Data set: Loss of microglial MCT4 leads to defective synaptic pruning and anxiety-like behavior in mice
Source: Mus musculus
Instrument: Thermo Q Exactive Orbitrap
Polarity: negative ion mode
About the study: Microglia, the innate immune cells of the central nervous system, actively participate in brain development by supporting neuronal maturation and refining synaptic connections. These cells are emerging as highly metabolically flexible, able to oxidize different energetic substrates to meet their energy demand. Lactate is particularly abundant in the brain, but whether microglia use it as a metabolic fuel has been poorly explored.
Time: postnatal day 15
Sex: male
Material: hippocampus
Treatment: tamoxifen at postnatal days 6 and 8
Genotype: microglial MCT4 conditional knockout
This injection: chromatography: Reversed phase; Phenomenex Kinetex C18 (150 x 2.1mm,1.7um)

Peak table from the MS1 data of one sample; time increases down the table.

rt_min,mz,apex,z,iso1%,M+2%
2.97,119.035,2.6e4,-,-,-
2.97,125.899,1.0e4,-,-,-
2.97,794.545,6.8e3,-,-,-
2.97,112.014,6.4e3,-,-,-
2.97,151.061,4.9e3,-,-,-
2.97,132.019,4.8e4,-,-,-
2.97,156.030,3.4e4,-,-,-
2.97,172.025,2.0e4,-,-,-
2.98,755.640,2.1e4,-,-,-
2.99,133.014,4.9e4,-,-,-
2.99,327.254,4.5e4,1,18,-
2.99,155.035,4.5e4,-,-,-
2.99,317.225,3.8e4,-,-,-
2.99,144.019,3.6e4,-,-,-
2.99,142.015,3.0e4,-,-,-
2.99,443.356,2.4e4,1,37,-
2.99,140.024,1.9e4,-,-,-
2.99,70.312,1.4e4,-,-,-
2.99,319.222,1.3e4,-,-,-
2.99,146.023,8.4e3,-,-,-
2.99,521.332,6.9e3,-,-,-
2.99,363.250,6.5e3,-,-,-
2.99,84.019,6.3e3,-,-,-
2.99,191.057,5.3e3,-,-,-
3.00,341.269,7.2e3,-,-,-
3.00,392.283,2.4e4,-,-,-
3.01,772.528,6.2e4,-,-,-
3.01,389.288,4.1e4,-,-,-
3.01,121.028,3.7e4,-,-,-
3.01,284.267,8.4e3,-,-,-
3.01,429.213,6.4e3,-,-,-
3.01,136.990,5.3e3,-,-,-
3.01,276.029,5.1e3,-,-,-
3.01,539.326,5.1e3,-,-,-
3.01,571.326,5.0e3,-,-,-
3.01,99.044,4.5e3,-,-,-
3.01,442.264,4.4e3,-,-,-
3.02,701.537,8.3e3,-,-,-
3.02,197.082,6.5e3,-,-,-
3.02,243.087,4.7e3,-,-,-
3.02,750.534,4.4e3,-,-,-
3.02,614.357,4.1e3,-,-,-
3.03,375.268,1.0e4,-,-,-
3.03,215.104,5.5e3,-,-,-
3.03,294.182,5.0e3,-,-,-
3.03,191.093,4.7e3,-,-,-
3.03,125.059,4.4e3,-,-,-
3.04,207.011,6.3e3,-,-,-
3.04,243.100,5.9e3,-,-,-
3.04,403.288,4.5e3,-,-,-
3.04,775.545,7.2e3,-,-,-
3.04,612.385,6.6e3,-,-,-
3.04,443.259,5.8e3,-,-,-
3.04,515.281,5.5e3,-,-,-
3.05,94.003,6.3e4,-,-,-
3.05,297.153,3.6e4,-,-,-
3.05,180.033,3.2e4,-,-,-
3.05,168.988,2.5e4,-,-,-
3.05,536.380,1.8e4,-,-,-
3.05,589.335,1.8e4,1,43,-
3.05,588.341,1.7e4,-,-,-
3.05,326.187,1.6e4,-,-,-
3.05,97.328,1.6e4,-,-,-
3.05,441.262,1.5e4,-,-,-
3.05,637.560,1.5e4,-,-,-
3.05,107.995,1.2e4,-,-,-
3.05,115.050,8.8e3,-,-,-
3.05,197.046,8.7e3,-,-,-
3.05,105.008,8.6e3,-,-,-
3.05,174.030,7.6e3,-,-,-
3.05,171.041,7.4e3,-,-,-
3.05,264.100,7.2e3,-,-,-
3.05,229.084,7.1e3,-,-,-
3.05,213.077,7.1e3,-,-,-
3.05,266.116,6.9e3,-,-,-
3.05,172.070,6.8e3,-,-,-
3.05,105.019,6.7e3,-,-,-
3.05,421.148,6.6e3,-,-,-
3.05,226.073,6.5e3,-,-,-
3.05,241.108,6.2e3,-,-,-
3.05,129.044,6.0e3,-,-,-
3.05,187.081,5.9e3,-,-,-
3.05,160.038,5.9e3,-,-,-
3.05,227.092,5.8e3,-,-,-
3.05,313.165,5.7e3,-,-,-
3.05,133.003,5.5e3,-,-,-
3.05,179.056,5.3e3,-,-,-
3.05,74.023,5.2e3,-,-,-
3.06,773.532,3.7e4,-,-,-
3.06,125.899,1.2e4,-,-,-
3.06,641.570,9.7e3,1,66,-
3.06,255.087,9.2e3,-,-,-
3.06,704.568,6.8e3,-,-,-
3.06,700.528,5.6e3,-,-,-
3.06,365.288,5.1e3,-,-,-
3.06,597.368,4.7e3,-,-,-
3.07,238.084,6.1e3,-,-,-
3.07,331.140,5.4e3,-,-,-
3.07,243.123,5.0e3,-,-,-
3.07,221.057,7.4e3,-,-,-
3.08,102.008,4.5e4,-,-,-
3.08,80.000,4.2e4,-,-,-
3.08,103.016,3.9e4,-,-,-
3.08,100.003,7.4e3,-,-,-
3.08,812.522,7.0e3,-,-,-
3.08,221.066,5.8e3,-,-,-
3.08,271.119,5.4e3,-,-,-
3.08,94.028,4.8e3,-,-,-
3.08,580.359,4.8e3,-,-,-
3.08,215.056,4.7e3,-,-,-
3.11,269.248,8.6e4,1,16,-
3.11,404.328,6.5e3,-,-,-
3.11,365.246,5.8e3,-,-,-
3.13,121.028,4.7e4,-,-,-
3.13,389.275,1.6e4,-,-,-
3.13,367.214,8.2e3,-,-,-
3.13,199.097,7.7e3,-,-,-
3.13,315.145,5.6e3,-,-,-
3.13,421.148,5.6e3,-,-,-
3.13,276.054,5.0e3,-,-,-
3.13,110.974,5.0e3,-,-,-
3.13,536.407,9.8e3,-,-,-
3.13,393.312,6.8e3,-,-,-
3.13,309.174,4.8e3,-,-,-
3.14,109.998,8.5e3,-,-,-
3.14,117.027,6.4e3,-,-,-
3.14,122.071,5.9e3,-,-,-
3.14,187.081,5.9e3,-,-,-
3.14,140.009,5.6e3,-,-,-
3.15,106.036,3.0e4,-,-,-
3.15,193.072,8.2e3,-,-,-
3.15,122.054,7.9e3,-,-,-
3.15,237.053,7.2e3,-,-,-
3.15,110.043,5.5e3,-,-,-
3.15,173.065,5.0e3,-,-,-
3.15,164.082,4.9e3,-,-,-
3.16,74.023,4.7e3,-,-,-
3.17,417.322,9.0e4,1,27,-
3.17,393.277,5.1e4,-,-,-
3.17,403.306,2.1e4,-,-,-
3.17,395.274,1.6e4,-,-,-
3.18,333.280,2.1e4,-,-,-
3.19,183.041,2.0e4,-,-,-
3.19,210.041,1.1e4,-,-,-
3.19,142.023,8.8e3,-,-,-
3.20,121.028,5.4e4,-,-,-
3.20,212.978,1.5e4,-,-,-
3.20,129.018,9.6e3,-,-,-
3.20,240.076,8.5e3,-,-,-
3.20,239.092,7.7e3,-,-,-
3.20,227.041,5.9e3,-,-,-
3.20,110.974,5.2e3,-,-,-
3.20,184.025,2.0e4,-,-,-
3.20,125.899,1.4e4,-,-,-
3.20,197.046,1.2e4,-,-,-
3.20,172.038,8.0e3,-,-,-
3.20,170.010,7.9e3,-,-,-
3.20,200.020,7.3e3,-,-,-
3.20,169.026,7.2e3,-,-,-
3.20,201.041,6.9e3,-,-,-
3.21,116.924,1.8e4,-,-,-
3.21,547.421,9.9e3,-,-,-
3.21,99.044,7.1e3,-,-,-
3.21,112.014,7.0e3,-,-,-
3.21,222.120,6.7e3,-,-,-
3.21,234.975,6.6e3,-,-,-
3.21,307.194,6.5e3,-,-,-
3.21,115.002,6.3e3,-,-,-
3.22,94.003,7.1e4,-,-,-
3.22,80.000,6.0e4,-,-,-
3.22,102.008,5.9e4,-,-,-
3.22,156.030,5.3e4,-,-,-
3.22,103.016,5.2e4,-,-,-
3.22,130.027,4.4e4,-,-,-
3.22,169.051,3.7e4,-,-,-
3.22,109.003,3.7e4,-,-,-
3.22,168.030,3.4e4,-,-,-
3.22,188.057,3.3e4,-,-,-
3.22,171.030,3.0e4,-,-,-
3.22,172.025,2.8e4,-,-,-
3.22,132.038,2.6e4,-,-,-
3.22,132.030,2.5e4,-,-,-
3.22,133.039,2.3e4,-,-,-
3.22,129.032,2.2e4,-,-,-
3.22,98.011,2.2e4,-,-,-
3.22,160.025,1.9e4,-,-,-
3.22,158.010,1.9e4,-,-,-
3.22,209.057,1.7e4,-,-,-
3.22,213.052,1.7e4,-,-,-
3.22,161.009,1.6e4,-,-,-
3.22,171.041,1.6e4,-,-,-
3.22,181.051,1.6e4,-,-,-
3.22,109.998,1.5e4,-,-,-
3.22,169.038,1.4e4,-,-,-
3.22,77.013,1.2e4,-,-,-
3.22,202.036,1.2e4,-,-,-
3.22,121.022,1.2e4,-,-,-
3.22,152.045,1.0e4,-,-,-
3.22,145.038,9.5e3,-,-,-
3.22,105.008,9.5e3,-,-,-
3.22,211.037,9.4e3,-,-,-
3.22,173.009,8.9e3,-,-,-
3.22,158.022,8.4e3,-,-,-
3.22,201.052,8.3e3,-,-,-
3.22,214.036,8.1e3,-,-,-
3.22,224.057,7.8e3,-,-,-
3.22,223.037,7.2e3,-,-,-
3.22,224.068,6.9e3,-,-,-
3.22,192.030,6.5e3,-,-,-
3.22,85.028,6.1e3,-,-,-
3.23,190.072,1.9e4,-,-,-
3.23,204.088,1.5e4,-,-,-
3.23,226.084,1.4e4,-,-,-
3.23,121.059,1.4e4,-,-,-
3.23,199.036,1.3e4,-,-,-
3.23,173.065,1.1e4,-,-,-
3.23,241.084,1.1e4,-,-,-
3.23,485.271,1.1e4,-,-,-
3.23,254.116,1.0e4,-,-,-
3.23,187.081,1.0e4,-,-,-
3.23,174.066,1.0e4,-,-,-
3.23,214.109,9.7e3,-,-,-
3.23,295.264,9.1e3,-,-,-
3.23,293.127,8.7e3,-,-,-
3.23,216.853,8.6e3,-,-,-
3.23,176.093,8.6e3,-,-,-
3.23,222.078,8.4e3,-,-,-
3.23,222.053,7.9e3,-,-,-
3.23,92.032,7.8e3,-,-,-
3.23,195.067,7.5e3,-,-,-
3.23,369.268,7.1e3,-,-,-
3.23,216.052,6.5e3,-,-,-
3.23,204.052,6.3e3,-,-,-
3.23,218.104,6.0e3,-,-,-
3.24,359.295,3.1e4,-,-,-
3.24,223.073,2.3e4,-,-,-
3.24,266.151,1.7e4,-,-,-
3.24,172.070,1.4e4,-,-,-
3.24,224.093,1.1e4,-,-,-
3.24,215.104,9.7e3,-,-,-
3.24,149.082,8.5e3,-,-,-
3.24,590.338,8.2e3,-,-,-
3.25,122.071,6.1e3,-,-,-
3.26,362.286,1.1e4,-,-,-
3.26,325.184,9.3e4,-,-,-
3.26,213.089,5.3e4,-,-,-
3.26,339.199,5.2e4,1,24,-
3.26,587.339,4.4e4,-,-,-
3.26,146.071,4.1e4,-,-,-
3.26,200.093,4.1e4,-,-,-
3.26,96.055,4.1e4,-,-,-
3.26,180.033,3.7e4,-,-,-
3.26,293.179,3.3e4,-,-,-
3.26,210.078,2.8e4,-,-,-
3.26,205.072,2.6e4,-,-,-
3.26,227.104,2.1e4,-,-,-
3.26,165.077,1.9e4,-,-,-
3.26,239.104,1.9e4,-,-,-
3.26,116.933,1.9e4,-,-,-
3.26,119.060,1.7e4,-,-,-
3.26,569.328,1.6e4,-,-,-
3.26,240.100,1.5e4,-,-,-
3.26,158.071,1.4e4,-,-,-
3.26,236.096,1.4e4,-,-,-
3.26,133.990,1.3e4,-,-,-
3.26,238.084,1.2e4,-,-,-
3.26,140.045,1.1e4,-,-,-
3.26,122.054,1.1e4,-,-,-
3.26,243.099,1.0e4,-,-,-
3.26,213.015,1.0e4,-,-,-
3.26,755.526,1.0e4,-,-,-
3.26,618.484,9.9e3,-,-,-
3.26,453.271,9.9e3,-,-,-
3.26,191.093,9.8e3,-,-,-
3.26,129.044,9.6e3,-,-,-
3.26,451.324,9.3e3,-,-,-
3.26,160.070,8.2e3,-,-,-
3.26,273.134,7.9e3,-,-,-
3.26,763.511,7.8e3,-,-,-
3.26,249.089,7.1e3,-,-,-
3.30,144.019,6.4e4,-,-,-
3.30,196.062,3.5e4,-,-,-
3.30,144.043,3.2e4,-,-,-
3.30,140.024,3.2e4,-,-,-
3.30,128.011,3.1e4,-,-,-
3.30,167.035,3.0e4,-,-,-
3.30,156.055,2.7e4,-,-,-
3.30,166.015,2.6e4,-,-,-
3.30,183.030,2.4e4,-,-,-
3.30,169.014,2.0e4,-,-,-
3.30,154.027,1.8e4,-,-,-
3.30,221.057,1.3e4,-,-,-
3.30,154.040,1.3e4,-,-,-
3.30,235.073,1.1e4,-,-,-
3.30,158.022,1.1e4,-,-,-
3.30,145.998,8.4e3,-,-,-
3.30,237.053,7.6e3,-,-,-
3.30,216.052,7.1e3,-,-,-
3.30,147.019,6.8e3,-,-,-
3.30,239.092,5.0e3,-,-,-
3.31,225.052,1.2e4,-,-,-
3.31,226.073,8.2e3,-,-,-
3.31,257.103,7.8e3,-,-,-
3.32,103.016,4.3e4,-,-,-
3.32,162.077,2.0e4,-,-,-
3.32,266.116,1.4e4,-,-,-
3.32,208.062,1.0e4,-,-,-
3.32,236.069,7.8e3,-,-,-
3.32,189.088,7.6e3,-,-,-
3.32,124.998,7.4e3,-,-,-
3.32,278.116,6.8e3,-,-,-
3.32,241.120,6.5e3,-,-,-
3.32,94.011,6.4e3,-,-,-
3.32,222.053,6.0e3,-,-,-
3.33,171.066,9.2e4,-,-,-
3.33,136.050,6.3e4,-,-,-
3.33,148.050,5.4e4,-,-,-
3.33,105.044,5.4e4,-,-,-
3.33,121.028,5.4e4,-,-,-
3.33,110.034,5.1e4,-,-,-
3.33,198.078,4.9e4,-,-,-
3.33,82.028,4.8e4,-,-,-
3.33,150.066,3.7e4,-,-,-
3.33,138.066,3.6e4,-,-,-
3.33,97.039,3.6e4,-,-,-
3.33,174.077,3.3e4,-,-,-
3.33,80.024,3.1e4,-,-,-
3.33,135.970,3.0e4,-,-,-
3.33,135.066,2.9e4,-,-,-
3.33,121.039,2.8e4,-,-,-
3.33,237.089,2.7e4,-,-,-
3.33,148.061,2.4e4,-,-,-
3.33,108.055,2.4e4,-,-,-
3.33,134.071,2.4e4,-,-,-
3.33,108.038,2.3e4,-,-,-
3.33,84.027,2.1e4,-,-,-
3.33,94.040,2.1e4,-,-,-
3.33,131.043,2.1e4,-,-,-
3.33,134.058,2.1e4,-,-,-
3.33,187.073,2.1e4,-,-,-
3.33,84.007,2.0e4,-,-,-
3.33,135.893,2.0e4,-,-,-
3.33,189.077,1.8e4,-,-,-
3.33,151.025,1.8e4,-,-,-
3.33,125.034,1.6e4,-,-,-
3.33,109.998,1.5e4,-,-,-
3.33,185.057,1.5e4,-,-,-
3.33,189.041,1.4e4,-,-,-
3.33,190.036,1.4e4,-,-,-
3.33,81.044,1.3e4,-,-,-
3.33,85.003,1.3e4,-,-,-
3.33,126.029,1.3e4,-,-,-
3.33,106.044,1.2e4,-,-,-
3.33,264.100,1.1e4,-,-,-
3.33,160.038,1.0e4,-,-,-
3.33,93.044,9.8e3,-,-,-
3.33,100.014,9.6e3,-,-,-
3.33,204.052,9.4e3,-,-,-
3.33,228.088,9.3e3,-,-,-
3.33,139.025,9.2e3,-,-,-
3.33,112.014,8.8e3,-,-,-
3.33,99.990,7.9e3,-,-,-
3.33,149.034,7.5e3,-,-,-
3.33,112.987,7.3e3,-,-,-
3.33,106.027,7.2e3,-,-,-
3.33,193.072,6.9e3,-,-,-
3.33,140.009,6.5e3,-,-,-
3.33,221.066,5.7e3,-,-,-
3.33,107.036,3.6e4,-,-,-
3.33,612.385,4.9e3,-,-,-
3.34,135.038,8.7e3,-,-,-
3.34,239.068,8.5e3,-,-,-
3.34,187.036,5.1e3,-,-,-
3.36,240.076,8.2e3,-,-,-
3.38,367.215,7.0e3,-,-,-
3.38,528.309,6.1e3,-,-,-
3.38,176.045,5.8e3,-,-,-
3.38,242.985,6.9e3,-,-,-
3.38,590.338,6.0e3,-,-,-
3.40,115.002,6.3e3,-,-,-
3.40,378.293,5.3e3,-,-,-
3.40,122.071,5.1e3,-,-,-
3.41,121.028,5.1e4,-,-,-
3.41,137.890,8.7e3,-,-,-
3.41,618.483,8.6e3,-,-,-
3.41,570.330,5.9e3,-,-,-
3.41,99.044,5.4e3,-,-,-
3.42,253.084,6.5e3,-,-,-
3.42,103.016,3.8e4,-,-,-
3.42,94.011,6.7e3,-,-,-
3.43,306.200,8.5e3,-,-,-
3.43,701.537,8.5e3,-,-,-
3.43,513.358,7.7e3,-,-,-
3.43,369.268,5.3e3,-,-,-
3.44,121.028,5.0e4,-,-,-
3.44,125.899,1.9e4,-,-,-
3.44,105.959,1.6e4,-,-,-
3.44,80.915,9.8e3,-,-,-
3.44,213.076,6.8e3,-,-,-
3.44,536.406,6.3e3,-,-,-
